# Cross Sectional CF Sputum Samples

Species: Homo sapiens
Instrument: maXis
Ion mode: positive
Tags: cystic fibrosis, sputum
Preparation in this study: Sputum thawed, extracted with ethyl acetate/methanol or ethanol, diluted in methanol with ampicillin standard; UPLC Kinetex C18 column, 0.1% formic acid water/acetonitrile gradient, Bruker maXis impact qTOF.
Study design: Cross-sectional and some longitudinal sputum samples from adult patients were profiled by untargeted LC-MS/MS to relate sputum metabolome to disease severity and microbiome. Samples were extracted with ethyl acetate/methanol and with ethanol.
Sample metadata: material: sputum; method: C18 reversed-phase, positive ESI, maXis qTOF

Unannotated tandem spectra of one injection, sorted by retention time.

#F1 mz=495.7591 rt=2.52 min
122.063 12
127.088 35
128.087 14
129.108 10
155.080 100
156.085 13
213.138 13
226.114 22
244.125 11
251.093 11
252.136 27
257.134 11
317.118 11
322.157 11
350.142 11
370.196 12
418.719 26
419.227 15

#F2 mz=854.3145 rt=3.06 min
217.080 17
230.077 23
276.134 21
277.117 34
294.143 30
345.100 22
414.123 25
432.133 25
543.171 30
561.179 47
574.201 20
578.203 21
671.222 21
689.235 28
690.231 30
809.016 20
837.317 18
854.313 100

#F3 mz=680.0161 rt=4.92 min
86.100 18
120.082 100
157.062 40
174.086 47
201.121 28
219.152 30
235.104 28
331.136 25
349.149 41
359.266 19
448.214 25
476.199 20
479.260 20
499.216 22
563.240 28
622.035 28
624.849 26
632.340 22

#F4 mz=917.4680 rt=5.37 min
97.029 41
123.135 45
132.105 41
136.078 100
137.081 42
152.048 47
172.149 53
253.117 64
295.163 45
328.193 41
378.170 46
453.265 42
518.190 44
536.720 43
629.289 47
724.363 42
864.488 83
865.585 46

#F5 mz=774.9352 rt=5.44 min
143.126 16
146.104 20
180.140 15
201.089 16
203.139 22
214.158 19
226.072 16
242.149 34
243.135 100
244.133 16
245.076 17
261.147 39
284.199 19
307.262 16
365.276 27
374.224 36
558.358 17
760.409 19

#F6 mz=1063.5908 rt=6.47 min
86.098 13
93.071 11
132.903 14
184.072 47
200.022 11
245.135 11
337.268 16
361.273 17
516.313 11
520.336 100
521.342 20
542.319 99
543.326 43
544.266 40
544.336 49
545.267 11
545.339 23
590.341 12

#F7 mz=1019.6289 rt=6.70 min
172.107 8
184.075 27
207.989 8
282.274 10
313.316 10
314.288 8
339.289 35
340.302 9
341.319 8
481.224 12
496.338 100
497.337 31
498.270 11
498.334 13
524.300 9
568.263 9
569.268 11
706.492 8

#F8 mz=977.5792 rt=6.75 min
184.074 26
339.289 22
348.136 17
398.698 18
420.282 16
436.301 18
451.305 16
454.293 16
455.334 16
478.336 19
483.258 16
496.337 100
497.345 42
498.340 27
518.324 23
519.333 16
547.276 21
769.599 16

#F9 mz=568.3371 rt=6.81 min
104.104 13
124.940 14
125.000 10
142.954 11
175.112 10
184.072 71
185.083 13
293.107 10
303.126 11
343.165 11
387.291 22
463.218 49
475.219 15
481.227 100
482.233 15
484.246 11
509.270 16
525.236 11

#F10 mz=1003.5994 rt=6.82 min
50.956 11
106.048 11
144.982 12
184.076 26
193.766 12
321.896 13
339.289 100
340.289 24
363.653 12
454.291 15
480.306 26
481.309 23
488.341 11
522.349 33
523.361 19
524.297 30
544.321 13
692.382 12

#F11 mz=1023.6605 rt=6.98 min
104.108 28
105.101 10
281.797 6
333.073 8
480.148 7
484.908 7
485.262 12
502.303 7
503.319 7
522.360 12
544.338 100
545.066 7
545.336 19
546.280 11
546.349 16
690.956 8
780.264 6
1023.675 12

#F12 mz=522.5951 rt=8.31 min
119.946 9
121.101 8
127.137 10
135.002 13
140.068 22
164.936 8
171.115 11
187.108 10
222.947 11
247.263 8
265.252 11
311.107 8
338.278 10
339.283 9
419.247 11
518.584 9
519.390 9
522.593 100

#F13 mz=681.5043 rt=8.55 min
123.117 9
144.067 8
184.077 8
185.072 7
186.098 9
267.263 11
302.825 8
310.196 8
315.364 8
321.235 8
324.133 11
325.210 100
325.276 11
326.209 22
327.085 11
375.231 9
495.398 15
679.412 9

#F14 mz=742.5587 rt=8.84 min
83.090 5
95.086 4
146.983 8
175.114 4
184.073 100
185.075 10
204.199 4
264.279 5
309.279 9
573.481 5
601.522 12
603.529 6
604.527 6
605.545 17
666.481 6
695.682 4
732.548 5
742.560 7

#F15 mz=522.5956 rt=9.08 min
85.103 4
88.042 3
109.100 4
140.067 7
149.133 4
184.077 3
184.887 5
270.313 8
327.220 4
337.255 3
378.750 4
421.346 3
423.385 3
457.334 4
478.207 3
519.245 3
520.623 4
522.595 100

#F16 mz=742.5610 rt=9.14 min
77.039 5
97.103 7
140.138 4
146.982 7
155.180 4
184.073 100
185.080 6
366.883 5
381.296 71
382.302 23
383.302 5
385.230 9
440.201 4
601.520 16
602.519 11
605.548 15
683.492 6
703.457 6

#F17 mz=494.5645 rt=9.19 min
134.022 6
137.009 7
140.067 11
147.113 8
168.030 7
184.070 9
186.945 6
237.070 7
241.060 7
284.818 6
307.105 6
310.304 6
319.145 5
325.118 7
364.188 9
381.281 5
492.536 8
494.563 100

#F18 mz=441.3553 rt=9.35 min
107.942 9
161.021 14
162.049 9
168.035 11
180.990 12
183.146 6
199.141 17
233.132 15
250.119 7
296.110 9
299.207 12
331.117 8
401.219 8
409.222 9
423.181 7
439.333 7
439.500 7
441.352 100

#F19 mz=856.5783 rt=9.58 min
116.081 15
184.074 38
223.093 15
279.968 16
306.980 14
337.182 15
361.254 17
381.262 15
497.309 14
602.235 15
623.399 16
671.498 18
673.510 15
725.359 14
728.515 18
795.497 18
797.544 17
856.576 100

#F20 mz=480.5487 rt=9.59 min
81.073 15
87.030 15
119.083 13
151.999 16
163.030 13
212.122 11
239.141 11
254.279 22
274.118 11
275.133 12
317.178 11
324.272 11
327.032 11
331.200 12
368.354 16
388.911 11
404.107 13
480.546 100

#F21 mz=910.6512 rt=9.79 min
91.063 39
171.136 44
206.048 42
283.014 44
305.983 88
307.981 39
399.231 43
575.513 44
650.516 72
768.598 42
771.726 42
780.561 64
781.570 66
806.559 44
906.481 45
907.493 42
908.493 52
910.655 100

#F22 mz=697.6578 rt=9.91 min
117.092 5
127.083 5
184.078 5
233.153 5
249.142 6
269.076 5
269.990 6
311.251 7
331.276 5
337.275 26
338.275 12
360.322 100
361.324 23
364.264 6
400.252 5
481.268 5
512.774 5
541.225 5

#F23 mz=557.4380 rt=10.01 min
90.978 10
128.056 10
132.993 11
135.003 13
147.026 12
151.006 11
169.085 11
177.146 10
191.031 15
199.065 9
204.080 12
222.106 11
227.947 9
342.783 12
361.304 9
429.292 11
555.366 10
557.440 100

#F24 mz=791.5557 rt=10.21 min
124.127 12
184.074 100
186.087 13
265.257 12
313.232 10
338.274 12
339.167 10
371.159 10
459.242 22
597.477 11
599.534 10
603.533 12
605.549 36
606.550 12
649.513 14
653.566 13
780.557 12
788.595 10

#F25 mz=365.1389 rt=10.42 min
62.887 97
80.950 69
107.052 78
139.098 56
191.075 39
214.094 78
224.202 64
256.122 80
260.993 62
279.197 100
309.192 89
321.369 77
363.374 50

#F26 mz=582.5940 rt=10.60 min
104.011 13
132.986 13
158.902 15
164.928 14
165.118 16
169.117 13
184.883 15
216.927 15
228.212 16
233.023 12
281.294 38
282.280 100
283.286 21
299.301 73
300.313 32
302.020 12
313.310 13
537.541 20

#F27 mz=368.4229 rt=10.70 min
135.004 8
160.867 6
172.029 7
176.065 16
184.889 15
184.928 8
190.065 9
197.117 8
201.123 9
213.111 14
271.177 7
271.200 7
313.798 7
324.322 14
324.350 7
325.333 7
348.744 8
368.421 100

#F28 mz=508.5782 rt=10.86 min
113.049 8
135.006 7
142.945 7
162.062 6
163.007 6
216.925 6
256.267 13
257.275 6
258.302 9
269.308 6
307.088 6
311.171 7
403.105 7
451.125 8
464.523 6
471.442 6
506.563 9
508.580 100

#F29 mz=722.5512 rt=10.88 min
158.961 7
179.183 7
184.072 8
198.868 8
216.919 7
218.923 7
279.273 7
305.279 8
323.049 7
332.888 8
337.273 9
429.293 7
492.144 7
570.040 7
588.530 15
679.463 7
682.489 7
722.551 100

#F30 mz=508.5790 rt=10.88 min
85.101 14
135.006 16
162.996 9
182.890 9
198.863 11
215.081 10
228.226 9
233.080 11
254.281 18
256.293 11
265.906 9
271.324 9
288.902 9
297.325 10
311.008 11
441.335 9
505.400 10
508.577 100

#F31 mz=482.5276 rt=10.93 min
137.023 14
163.109 17
169.000 14
186.145 13
201.146 14
254.286 16
255.285 20
256.265 37
257.099 13
257.266 19
284.202 14
286.302 13
313.169 13
409.685 14
462.049 13
464.514 15
480.513 100
482.530 95

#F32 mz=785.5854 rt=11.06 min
115.074 7
124.083 6
137.133 7
146.978 11
177.114 7
184.073 100
232.911 6
254.993 7
322.914 7
342.768 6
343.700 7
437.236 6
446.798 6
471.830 7
599.502 6
722.491 16
723.476 9
785.590 13

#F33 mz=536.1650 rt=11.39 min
149.047 31
167.057 24
223.062 18
225.055 17
239.095 18
262.252 63
281.296 20
282.279 53
283.286 21
299.062 100
299.304 47
300.062 34
415.040 23
416.032 23
417.040 20
500.483 38
503.106 19
505.126 19

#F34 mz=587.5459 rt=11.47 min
125.019 10
133.013 11
147.015 16
162.996 10
206.912 10
218.920 21
240.137 12
240.846 9
242.930 11
253.940 10
266.845 10
290.950 12
302.043 10
338.972 10
424.002 10
453.101 9
545.375 10
587.545 100

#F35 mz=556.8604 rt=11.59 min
80.947 60
134.025 55
140.096 64
148.942 65
150.977 57
158.963 100
160.036 65
178.010 64
193.969 56
216.928 76
226.255 59
226.956 80
254.283 83
264.855 99
320.234 59
321.138 57
421.058 61
422.916 56

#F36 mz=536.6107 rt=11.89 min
88.074 14
173.074 12
189.055 12
207.076 13
237.110 19
264.269 13
270.320 15
281.040 14
282.281 20
283.272 21
284.307 15
299.303 14
397.203 13
431.093 16
492.552 18
534.553 15
534.607 14
536.608 100

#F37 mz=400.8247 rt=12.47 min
80.950 26
90.976 23
104.011 18
118.003 17
146.913 15
162.060 18
198.987 21
204.004 17
208.885 19
213.020 15
248.024 16
262.924 17
265.039 16
266.851 16
283.961 23
338.180 20
399.212 16
399.308 100

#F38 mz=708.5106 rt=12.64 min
160.029 9
184.069 13
216.924 10
233.029 11
292.717 9
334.923 9
495.268 50
496.267 20
497.269 12
551.330 100
552.337 38
607.390 55
608.395 40
609.397 20
663.457 59
664.458 55
665.463 11
705.491 10

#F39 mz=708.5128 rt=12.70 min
407.825 4
439.199 11
439.289 5
495.266 39
496.268 16
497.273 6
512.902 5
550.375 4
551.328 82
552.332 32
552.420 4
553.326 6
607.391 82
608.397 43
609.397 5
663.454 100
664.458 35
665.460 5

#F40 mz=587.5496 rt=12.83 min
104.011 21
127.932 23
140.973 18
147.012 17
158.959 17
170.963 17
202.915 19
215.972 20
226.950 34
234.026 17
258.028 17
281.298 19
285.760 20
328.865 21
329.976 17
337.968 17
542.124 17
587.548 100

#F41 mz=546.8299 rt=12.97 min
73.877 37
90.978 38
92.985 35
138.131 34
175.955 35
206.898 58
216.923 100
226.950 76
233.021 48
270.101 43
272.055 38
284.922 35
333.157 34
342.080 37
343.224 36
353.016 41
446.932 34
539.566 38

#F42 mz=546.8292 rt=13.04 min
87.977 58
90.972 95
107.853 55
160.031 54
175.017 61
184.885 86
191.025 75
216.920 100
218.077 50
226.952 55
234.071 63
240.261 50
241.047 58
254.051 57
308.905 57
315.163 63
416.095 53
434.033 57

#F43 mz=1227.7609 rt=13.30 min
90.976 11
168.068 14
169.065 11
187.087 12
204.089 13
217.951 11
226.951 10
232.905 10
324.659 10
366.138 100
367.141 44
368.150 13
369.064 10
529.192 14
684.205 12
783.532 10
789.748 11
1132.782 10

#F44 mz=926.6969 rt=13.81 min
105.064 6
199.054 7
329.174 7
558.119 10
613.876 6
689.780 8
693.947 6
700.688 6
749.777 6
805.406 6
855.968 7
871.575 6
918.847 6
922.014 100
923.010 67
924.010 17
925.022 7
925.066 7
